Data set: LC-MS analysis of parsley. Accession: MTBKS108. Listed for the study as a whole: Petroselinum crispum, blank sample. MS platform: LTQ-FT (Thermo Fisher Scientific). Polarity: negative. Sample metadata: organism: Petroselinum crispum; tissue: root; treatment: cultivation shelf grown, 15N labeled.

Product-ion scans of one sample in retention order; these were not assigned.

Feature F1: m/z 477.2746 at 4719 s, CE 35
STRONG: 279.281.

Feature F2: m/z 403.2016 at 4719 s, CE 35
STRONG: 165.129 / 203.156 / 272.204 / 273.293 / 315.312 / 359.283. WEAK: 169.137 / 186.997 / 189.165 / 194.115 / 195.042 / 229.162 / 234.109 / 235.275 / 245.245 / 248.235 / 255.163 / 275.222 / 287.166 / 341.199 / 385.278.

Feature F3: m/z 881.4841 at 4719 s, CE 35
STRONG: 439.341 / 491.331 / 640.580 / 655.680 / 663.620 / 689.096 / 784.481 / 799.856 / 833.523 / 834.545 / 835.367 / 852.952 / 862.502 / 863.433. WEAK: 477.325 / 606.226 / 733.564 / 802.970 / 819.874 / 821.364 / 861.604.

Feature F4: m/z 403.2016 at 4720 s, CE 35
STRONG: 165.173 / 203.165 / 204.190 / 272.180 / 273.170 / 274.238 / 316.352 / 359.278 / 360.270. WEAK: 166.178 / 187.014 / 189.180 / 194.089 / 195.165 / 229.203 / 234.191 / 235.243 / 245.216 / 248.162 / 249.207 / 255.230 / 256.260 / 276.328 / 315.262 / 341.395 / 342.325 / 385.251 / 386.356.

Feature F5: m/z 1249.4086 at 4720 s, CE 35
STRONG: 937.406 / 965.292 / 991.233 / 1085.514 / 1111.368 / 1129.318. WEAK: 625.228 / 771.309 / 773.517 / 919.322 / 935.356 / 946.827 / 951.224 / 1057.311 / 1083.357 / 1084.611 / 1110.572.

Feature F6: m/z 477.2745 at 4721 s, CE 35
STRONG: 279.269.

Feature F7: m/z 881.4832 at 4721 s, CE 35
STRONG: 441.382 / 447.318 / 457.111 / 479.189 / 564.363 / 691.494 / 760.925 / 784.740 / 793.368 / 834.857 / 835.748 / 837.508 / 842.491 / 845.924 / 847.836 / 852.413 / 863.374 / 866.304. WEAK: 311.116 / 638.205 / 660.370 / 723.318 / 844.499.

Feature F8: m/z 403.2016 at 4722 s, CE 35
STRONG: 165.096 / 203.165 / 255.221 / 272.222 / 273.209 / 315.292 / 359.300 / 360.303. WEAK: 166.204 / 169.138 / 187.044 / 189.206 / 194.116 / 195.085 / 204.169 / 229.187 / 234.121 / 235.261 / 245.097 / 248.160 / 256.243 / 274.214 / 275.328 / 287.332 / 316.337 / 341.286 / 342.285 / 385.235.

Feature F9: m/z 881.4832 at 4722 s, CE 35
STRONG: 392.421 / 477.493 / 478.358 / 479.419 / 520.317 / 677.806 / 729.528 / 745.857 / 784.587 / 820.399 / 839.713 / 844.831 / 846.599 / 864.342 / 865.869 / 867.725. WEAK: 403.221.

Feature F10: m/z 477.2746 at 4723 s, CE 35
STRONG: 279.275.

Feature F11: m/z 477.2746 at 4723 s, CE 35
STRONG: 279.288 / 280.294.

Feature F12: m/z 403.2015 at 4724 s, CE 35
STRONG: 165.089 / 203.153 / 272.183 / 273.171 / 315.356 / 359.260 / 360.343. WEAK: 166.126 / 169.178 / 187.034 / 189.192 / 194.013 / 195.170 / 204.248 / 229.160 / 230.202 / 234.108 / 235.208 / 245.304 / 248.116 / 255.170 / 256.171 / 274.199 / 275.238 / 316.392 / 341.318 / 385.282 / 386.328.

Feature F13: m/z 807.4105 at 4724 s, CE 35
STRONG: 359.391 / 403.317 / 760.555 / 761.483 / 762.684 / 788.721. WEAK: 371.181 / 375.384 / 389.167 / 402.265 / 494.422 / 495.441 / 512.195 / 537.506 / 544.172 / 581.166 / 599.488 / 601.953 / 630.382 / 655.532 / 660.162 / 669.451 / 694.716 / 740.590 / 777.566.

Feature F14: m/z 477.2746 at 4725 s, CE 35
STRONG: 279.288 / 280.283.

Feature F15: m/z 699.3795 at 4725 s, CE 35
STRONG: 397.180 / 653.371. WEAK: 415.280 / 652.764.

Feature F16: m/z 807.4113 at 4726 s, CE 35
STRONG: 402.119 / 403.256 / 477.407 / 495.208 / 513.625 / 687.384 / 737.982 / 760.386 / 761.391 / 788.728. WEAK: 325.710 / 404.331 / 407.337 / 411.289 / 463.408 / 467.781 / 475.165 / 493.371 / 531.385 / 549.880 / 554.169 / 555.399 / 559.311 / 653.192 / 747.802 / 763.442 / 789.611 / 793.884.

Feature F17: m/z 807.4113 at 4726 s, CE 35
STRONG: 269.088 / 330.754 / 342.196 / 343.113 / 403.194 / 404.253 / 478.320 / 515.361 / 551.374 / 629.401 / 645.282 / 687.156 / 688.451 / 690.190 / 694.356 / 737.239 / 744.637 / 761.704 / 762.353 / 763.600 / 764.881 / 772.729 / 785.831 / 790.547. WEAK: 327.150 / 495.424 / 524.424 / 794.143.

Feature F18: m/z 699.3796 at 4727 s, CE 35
STRONG: 653.315. WEAK: 397.196.

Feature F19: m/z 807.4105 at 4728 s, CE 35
STRONG: 403.347 / 641.531 / 760.594 / 761.591. WEAK: 229.244 / 272.061 / 474.046 / 476.118 / 480.285 / 493.596 / 495.439 / 503.710 / 512.169 / 513.402 / 524.250 / 527.077 / 533.089 / 589.327 / 654.328 / 659.615 / 679.327 / 686.476 / 700.729 / 742.889 / 745.525 / 763.666 / 788.346 / 789.414.

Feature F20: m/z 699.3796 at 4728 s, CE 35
STRONG: 653.510 / 654.424. WEAK: 279.168 / 294.109 / 305.290 / 354.033 / 397.186 / 398.074 / 447.661 / 621.593 / 667.117 / 682.582.

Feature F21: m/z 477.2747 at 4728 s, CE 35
STRONG: 279.324 / 280.266.

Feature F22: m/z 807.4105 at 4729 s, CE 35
STRONG: 315.257 / 360.324 / 380.249 / 404.438 / 460.184 / 478.479 / 483.251 / 491.088 / 495.526 / 552.325 / 601.783 / 714.519 / 719.693 / 726.699 / 738.776 / 744.900 / 750.583 / 761.293 / 762.310 / 763.120 / 772.352 / 789.577 / 790.592 / 793.870. WEAK: 511.584 / 671.402 / 778.027.

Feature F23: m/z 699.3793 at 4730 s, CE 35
STRONG: 653.311. WEAK: 397.213 / 415.334.

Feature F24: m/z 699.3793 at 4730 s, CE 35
STRONG: 653.271 / 654.367. WEAK: 341.212 / 397.193 / 681.732 / 682.726 / 683.503.

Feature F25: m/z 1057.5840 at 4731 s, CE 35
STRONG: 366.114 / 491.214 / 508.463 / 681.366 / 706.530 / 713.556 / 729.577 / 781.273 / 798.461 / 799.585 / 893.257 / 910.865 / 937.053 / 937.775 / 951.562 / 958.204 / 966.279 / 977.412 / 1000.577 / 1025.442. WEAK: 1039.882.

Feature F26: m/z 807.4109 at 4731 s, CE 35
STRONG: 269.311 / 403.306 / 404.407 / 478.244 / 495.114 / 636.626 / 670.381 / 686.595 / 761.490 / 790.173. WEAK: 333.159 / 352.388 / 367.169 / 450.193 / 500.266 / 538.358 / 549.545 / 555.099 / 604.436 / 644.366 / 645.348 / 675.289 / 740.397 / 741.142 / 762.904 / 763.529 / 772.179 / 789.363.

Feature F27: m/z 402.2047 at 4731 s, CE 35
STRONG: 165.050 / 203.221 / 272.157 / 273.255 / 358.278. WEAK: 186.032 / 193.106 / 194.046 / 233.186 / 234.257 / 245.204 / 247.177 / 255.307 / 271.259 / 275.195 / 340.285 / 384.310.

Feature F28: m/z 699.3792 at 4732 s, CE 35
STRONG: 397.376 / 653.413 / 654.376. WEAK: 269.116 / 276.285 / 398.334 / 416.378 / 512.520 / 543.435 / 616.627 / 683.878.

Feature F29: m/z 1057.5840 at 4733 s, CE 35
STRONG: 489.250 / 541.556 / 653.554 / 699.303 / 780.373 / 799.329 / 814.187 / 851.577 / 853.666 / 985.664 / 995.587 / 1011.069 / 1029.633 / 1039.360 / 1042.312.

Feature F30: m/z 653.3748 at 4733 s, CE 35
STRONG: 397.214 / 415.283. WEAK: 235.172 / 287.133 / 305.095.
